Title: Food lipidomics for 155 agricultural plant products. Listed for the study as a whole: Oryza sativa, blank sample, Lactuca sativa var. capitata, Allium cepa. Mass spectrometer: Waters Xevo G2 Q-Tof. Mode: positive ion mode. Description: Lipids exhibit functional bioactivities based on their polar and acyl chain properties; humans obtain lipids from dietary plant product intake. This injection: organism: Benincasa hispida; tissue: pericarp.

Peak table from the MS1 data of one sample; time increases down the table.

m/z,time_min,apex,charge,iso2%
338.346,9.52,3.3e2,-,-
871.575,9.53,8.2e2,-,-
171.146,9.53,8.1e2,-,-
301.215,9.53,5.5e2,-,-
219.180,9.53,4.0e2,-,-
450.357,9.54,7.5e2,-,-
714.509,9.54,3.9e2,-,-
197.167,9.54,3.6e2,-,-
546.504,9.54,3.4e2,-,-
688.500,9.54,6.9e2,-,-
129.105,9.54,5.1e2,-,-
199.170,9.54,3.7e2,-,-
892.829,9.54,3.4e2,-,-
882.772,9.54,3.3e2,1,-
171.153,9.55,8.3e2,-,-
409.386,9.55,5.3e2,-,-
128.113,9.56,8.6e2,-,-
693.449,9.56,3.7e2,-,-
924.813,9.56,3.3e2,-,-
149.027,9.56,7.4e2,-,-
279.162,9.56,5.7e2,-,-
427.386,9.56,4.2e2,-,-
450.364,9.56,4.2e2,-,-
195.128,9.56,3.9e2,-,-
758.539,9.57,3.4e2,-,-
155.117,9.57,6.0e2,-,-
859.801,9.57,3.5e2,-,-
158.155,9.58,3.5e2,-,-
545.508,9.58,8.8e2,1,-
768.742,9.58,6.4e2,-,-
167.035,9.58,5.7e2,-,-
769.744,9.60,5.3e2,-,-
155.121,9.60,5.0e2,-,-
536.439,9.60,4.1e2,-,-
866.818,9.60,3.8e2,-,-
871.582,9.61,9.1e2,-,-
171.147,9.61,7.2e2,-,-
894.822,9.61,4.1e2,-,-
141.093,9.61,4.1e2,-,-
301.217,9.62,6.7e2,-,-
170.153,9.62,5.9e2,-,-
714.503,9.62,7.4e2,-,-
114.090,9.62,5.5e2,-,-
695.474,9.62,3.5e2,-,-
1367.449,9.63,3.4e2,-,-
392.287,9.63,7.2e2,-,-
871.560,9.63,6.9e2,-,-
450.356,9.63,5.4e2,-,-
810.774,9.63,5.3e2,-,-
857.741,9.63,4.4e2,1,-
207.170,9.64,4.6e2,-,-
111.090,9.64,4.5e2,-,-
190.956,9.64,7.9e2,-,-
712.482,9.64,6.7e2,-,-
137.107,9.64,3.9e2,-,-
957.862,9.64,3.8e2,-,-
279.158,9.65,5.1e2,1,-
690.504,9.65,8.4e2,-,-
392.295,9.66,7.1e2,-,-
714.514,9.66,6.0e2,-,-
151.125,9.66,4.9e2,-,-
809.763,9.66,3.6e2,-,-
688.493,9.66,7.0e2,-,-
199.169,9.66,4.9e2,-,-
427.380,9.67,7.0e2,1,-
872.571,9.67,6.7e2,-,-
450.367,9.67,5.9e2,-,-
809.775,9.67,5.8e2,-,-
892.522,9.67,3.4e2,-,-
114.088,9.68,4.4e2,-,-
142.124,9.68,6.2e2,-,-
690.510,9.68,8.2e2,-,-
810.786,9.69,7.5e2,-,-
825.763,9.69,3.5e2,-,-
125.106,9.69,7.5e2,-,-
190.959,9.70,1.1e3,-,-
149.023,9.70,8.7e2,-,-
207.163,9.70,4.6e2,-,-
880.820,9.71,3.3e2,-,-
811.757,9.71,3.6e2,-,-
688.489,9.72,6.3e2,1,-
796.798,9.72,3.4e2,-,-
129.103,9.72,6.3e2,-,-
712.495,9.72,6.1e2,-,-
171.137,9.72,4.3e2,-,-
694.455,9.72,3.3e2,-,-
766.732,9.72,6.7e2,-,-
142.123,9.72,4.3e2,-,-
871.572,9.73,1.1e3,-,-
809.768,9.73,8.3e2,-,-
918.847,9.73,5.4e2,-,-
907.877,9.73,3.6e2,-,-
893.560,9.74,4.0e2,-,-
714.505,9.74,6.2e2,-,-
922.875,9.74,4.2e2,-,-
190.956,9.75,9.9e2,-,-
183.151,9.75,7.6e2,-,-
758.574,9.75,3.6e2,-,-
1146.958,9.75,3.6e2,1,-
111.092,9.75,5.0e2,-,-
922.860,9.75,3.7e2,-,-
766.710,9.76,4.0e2,-,-
767.752,9.76,9.9e2,-,-
1146.978,9.76,5.3e2,1,-
156.142,9.76,4.2e2,-,-
691.509,9.76,3.6e2,-,-
1021.875,9.76,9.4e2,-,-
767.736,9.76,7.2e2,-,-
279.161,9.76,4.4e2,-,-
797.780,9.76,3.6e2,-,-
769.723,9.77,9.6e2,-,-
1020.882,9.77,8.2e2,-,-
183.147,9.77,7.9e2,-,-
137.110,9.77,4.5e2,-,-
824.784,9.77,3.9e2,-,-
158.156,9.77,3.5e2,-,-
190.960,9.77,7.8e2,-,-
872.565,9.77,5.3e2,-,-
810.792,9.78,1.1e3,-,-
766.738,9.78,9.7e2,-,-
809.758,9.78,7.1e2,-,-
207.161,9.78,4.3e2,-,-
301.220,9.78,3.5e2,-,-
809.794,9.79,6.9e2,-,-
880.837,9.79,5.7e2,1,-
413.264,9.79,4.8e2,-,-
171.151,9.79,6.7e2,-,-
142.120,9.79,4.7e2,-,-
796.760,9.79,3.9e2,-,-
156.137,9.80,4.6e2,-,-
171.135,9.80,4.0e2,-,-
1021.891,9.80,3.8e2,-,-
1062.912,9.81,4.0e2,-,-
693.448,9.81,3.6e2,-,-
716.516,9.81,3.8e2,-,-
450.356,9.82,6.2e2,-,-
714.518,9.82,5.2e2,-,-
907.861,9.82,4.5e2,-,-
872.603,9.82,4.1e2,-,-
279.161,9.82,4.6e2,-,-
689.494,9.82,3.9e2,-,-
982.868,9.83,4.6e2,-,-
811.774,9.83,4.4e2,-,-
710.482,9.83,3.8e2,-,-
301.218,9.83,6.4e2,-,-
139.125,9.83,5.2e2,-,-
137.106,9.83,4.2e2,-,-
183.154,9.84,7.6e2,-,-
695.457,9.84,3.7e2,-,-
142.124,9.85,4.9e2,-,-
1021.860,9.85,3.5e2,-,-
838.787,9.85,3.5e2,-,-
639.685,9.85,3.5e2,-,-
427.376,9.85,6.7e2,-,-
714.500,9.85,6.7e2,-,-
810.790,9.85,5.4e2,-,-
912.820,9.86,3.8e2,-,-
893.532,9.86,3.7e2,-,-
125.104,9.86,3.5e2,-,-
907.822,9.87,4.0e2,-,-
638.683,9.87,6.7e2,-,-
170.154,9.87,4.4e2,-,-
621.653,9.87,4.1e2,-,-
155.118,9.87,8.8e2,-,-
810.777,9.88,1.2e3,1,-
195.123,9.88,3.7e2,-,-
796.796,9.88,4.0e2,-,-
183.147,9.89,8.5e2,-,-
207.159,9.89,4.6e2,-,-
197.167,9.89,3.7e2,-,-
149.021,9.89,9.0e2,-,-
139.122,9.89,5.1e2,-,-
639.675,9.89,4.7e2,-,-
158.151,9.89,4.1e2,-,-
149.024,9.90,9.7e2,-,-
664.697,9.90,5.1e2,-,-
932.866,9.90,3.8e2,-,-
758.571,9.90,3.3e2,-,-
125.107,9.91,5.9e2,-,-
714.519,9.91,5.2e2,-,-
712.502,9.91,4.6e2,-,-
922.855,9.91,4.4e2,-,-
111.092,9.91,5.8e2,-,-
690.514,9.91,6.6e2,-,-
167.030,9.91,5.2e2,-,-
796.746,9.91,4.8e2,-,-
780.557,9.91,4.4e2,-,-
809.782,9.91,3.4e2,-,-
769.754,9.92,1.1e3,-,-
872.555,9.92,5.8e2,-,-
871.574,9.92,8.3e2,-,-
846.811,9.92,5.7e2,-,-
279.161,9.93,5.3e2,-,-
151.119,9.93,4.3e2,-,-
710.464,9.93,3.4e2,-,-
167.109,9.94,3.4e2,-,-
933.872,9.94,3.9e2,-,-
151.122,9.96,5.5e2,-,-
199.169,9.96,4.5e2,-,-
872.568,9.96,5.2e2,-,-
125.110,9.96,4.9e2,-,-
691.514,9.96,3.3e2,-,-
129.103,9.97,5.2e2,-,-
768.725,9.97,4.0e2,-,-
183.149,9.97,9.0e2,-,-
796.730,9.97,4.4e2,-,-
716.535,9.97,4.0e2,-,-
241.215,9.97,3.7e2,-,-
695.485,9.98,4.3e2,-,-
893.561,9.98,5.2e2,-,-
111.095,9.98,4.6e2,-,-
907.494,9.99,7.9e2,-,-
155.109,9.99,3.5e2,-,-
338.335,10.00,5.5e2,-,-
714.498,10.00,5.0e2,-,-
392.284,10.00,3.7e2,-,-
894.862,10.00,5.7e2,-,-
167.032,10.00,4.4e2,-,-
190.958,10.01,1.1e3,-,-
151.124,10.01,7.9e2,-,-
158.155,10.02,4.4e2,-,-
139.126,10.02,3.7e2,-,-
688.493,10.02,9.5e2,-,-
199.172,10.02,4.4e2,-,-
207.157,10.02,3.8e2,-,-
450.357,10.02,3.6e2,-,-
872.594,10.03,5.5e2,-,-
911.790,10.03,5.1e2,-,-
155.118,10.03,6.5e2,-,-
191.071,10.04,3.6e2,-,-
575.504,10.04,3.4e2,-,-
155.122,10.04,5.9e2,-,-
114.091,10.04,5.1e2,-,-
910.812,10.05,6.2e2,-,-
125.106,10.05,6.1e2,-,-
129.103,10.05,5.8e2,-,-
712.486,10.05,5.4e2,-,-
301.216,10.06,8.2e2,-,-
688.482,10.06,5.2e2,-,-
111.091,10.06,3.8e2,-,-
871.580,10.06,1.1e3,-,-
149.932,10.07,1.2e3,-,-
427.378,10.07,7.2e2,-,-
139.124,10.07,6.4e2,-,-
689.496,10.07,3.7e2,-,-
151.121,10.07,3.7e2,-,-
713.483,10.07,5.1e2,-,-
450.353,10.07,4.6e2,-,-
199.170,10.07,4.4e2,-,-
190.957,10.07,1.0e3,-,-
427.369,10.07,4.8e2,-,-
171.137,10.07,3.7e2,-,-
872.597,10.08,4.0e2,-,-
137.107,10.09,4.1e2,-,-
156.138,10.10,5.0e2,-,-
183.150,10.11,9.7e2,-,-
392.282,10.11,8.0e2,-,-
872.565,10.11,4.6e2,-,-
241.188,10.11,4.6e2,-,-
125.106,10.11,3.4e2,-,-
147.927,10.11,9.9e2,-,-
450.355,10.11,6.9e2,-,-
872.577,10.11,5.0e2,-,-
198.160,10.11,3.9e2,-,-
190.959,10.12,1.1e3,-,-
712.484,10.12,5.7e2,-,-
171.157,10.12,4.2e2,-,-
170.157,10.12,3.8e2,-,-
710.472,10.12,3.3e2,-,-
796.762,10.13,5.6e2,-,-
871.584,10.13,5.1e2,-,-
1058.995,10.14,5.5e2,1,82
796.792,10.14,4.8e2,-,-
712.471,10.14,4.4e2,-,-
199.173,10.14,4.7e2,-,-
167.033,10.15,4.4e2,-,-
165.142,10.15,3.5e2,-,-
690.502,10.15,8.9e2,1,-
142.123,10.15,5.5e2,-,-
338.342,10.15,5.5e2,-,-
279.159,10.15,4.8e2,-,-
984.898,10.15,4.4e2,1,-
837.771,10.15,3.3e2,-,-
170.154,10.15,3.3e2,-,-
392.284,10.16,5.3e2,-,-
714.503,10.16,6.8e2,-,-
450.362,10.17,4.2e2,-,-
111.092,10.18,4.3e2,-,-
125.108,10.18,6.8e2,-,-
427.375,10.18,6.5e2,-,-
712.484,10.18,5.9e2,-,-
167.037,10.18,4.1e2,-,-
428.379,10.18,4.9e2,-,-
961.893,10.18,3.5e2,-,-
129.102,10.19,5.3e2,-,-
137.107,10.19,3.4e2,-,-
688.509,10.19,3.4e2,-,-
114.091,10.20,6.4e2,-,-
171.135,10.20,3.8e2,-,-
190.959,10.20,9.3e2,-,-
199.171,10.20,4.0e2,-,-
688.493,10.21,6.8e2,1,-
450.361,10.21,4.6e2,-,-
908.858,10.21,4.5e2,-,-
688.481,10.21,3.9e2,-,-
873.568,10.21,3.8e2,-,-
197.161,10.21,3.5e2,-,-
183.149,10.22,8.9e2,-,-
158.153,10.22,3.8e2,-,-
712.495,10.22,7.8e2,-,-
129.111,10.22,3.9e2,-,-
872.599,10.23,4.7e2,-,-
871.554,10.23,4.4e2,-,-
714.512,10.23,6.2e2,-,-
207.166,10.24,3.3e2,-,-
167.034,10.24,3.7e2,-,-
690.511,10.25,5.8e2,-,-
190.955,10.26,8.3e2,-,-
908.874,10.26,4.9e2,-,-
156.141,10.26,4.3e2,-,-
151.124,10.26,9.9e2,-,-
111.093,10.26,5.1e2,-,-
810.766,10.26,3.6e2,-,-
199.168,10.26,4.3e2,-,-
188.959,10.27,1.3e3,-,-
992.871,10.27,6.5e2,-,-
279.158,10.27,4.1e2,-,-
796.773,10.27,1.0e3,-,-
872.568,10.27,5.1e2,-,-
188.201,10.27,4.3e2,-,-
392.289,10.28,6.0e2,-,-
139.113,10.28,5.0e2,-,-
199.174,10.29,3.9e2,-,-
155.113,10.29,6.5e2,-,-
279.162,10.29,6.2e2,-,-
207.162,10.30,3.8e2,-,-
450.349,10.30,3.4e2,-,-
871.575,10.30,8.1e2,-,-
992.898,10.30,5.0e2,1,-
688.492,10.30,5.4e2,-,-
908.853,10.30,4.8e2,-,-
866.812,10.30,3.9e2,-,-
1514.453,10.30,3.4e2,-,-
934.866,10.31,5.4e2,-,-
756.543,10.31,4.7e2,-,-
991.846,10.31,4.4e2,-,-
427.377,10.31,5.9e2,-,-
128.110,10.32,1.0e3,-,-
797.769,10.32,6.7e2,-,-
301.220,10.32,4.6e2,-,-
992.860,10.32,6.9e2,-,-
951.867,10.32,6.7e2,-,-
251.185,10.32,3.6e2,-,-
149.021,10.33,7.8e2,-,-
183.153,10.33,6.3e2,-,-
991.871,10.33,4.0e2,-,-
190.957,10.33,1.1e3,-,-
695.457,10.33,6.3e2,-,-
129.105,10.33,5.2e2,-,-
716.523,10.33,3.8e2,-,-
673.485,10.33,3.8e2,-,-
170.154,10.34,4.3e2,-,-
796.774,10.34,1.0e3,-,-
125.106,10.35,7.2e2,-,-
171.152,10.35,5.3e2,-,-
156.137,10.35,4.7e2,-,-
139.126,10.35,3.7e2,-,-
392.283,10.36,5.1e2,-,-
450.359,10.36,4.4e2,-,-
837.805,10.36,3.6e2,-,-
301.216,10.37,8.0e2,-,-
156.142,10.37,3.8e2,-,-
960.879,10.37,4.2e2,-,-
171.147,10.38,5.9e2,-,-
199.172,10.38,3.9e2,-,-
690.509,10.38,8.5e2,-,-
717.443,10.38,4.6e2,-,-
199.102,10.38,3.6e2,-,-
149.028,10.39,6.0e2,-,-
155.118,10.39,6.5e2,-,-
666.709,10.39,9.8e2,1,-
125.109,10.39,8.1e2,-,-
190.959,10.40,1.2e3,-,-
649.664,10.40,4.1e2,-,-
712.482,10.40,3.6e2,-,-
301.220,10.41,5.5e2,-,-
142.126,10.41,4.6e2,-,-
171.156,10.41,4.2e2,-,-
872.581,10.41,4.0e2,-,-
960.903,10.41,3.8e2,-,-
649.688,10.41,3.5e2,-,-
871.551,10.42,4.5e2,-,-
129.103,10.42,4.1e2,-,-
392.295,10.43,4.5e2,-,-
712.489,10.43,4.9e2,-,-
171.148,10.43,6.1e2,-,-
923.883,10.44,5.3e2,-,-
838.808,10.44,3.3e2,-,-
151.119,10.44,4.4e2,-,-
199.174,10.44,3.6e2,-,-
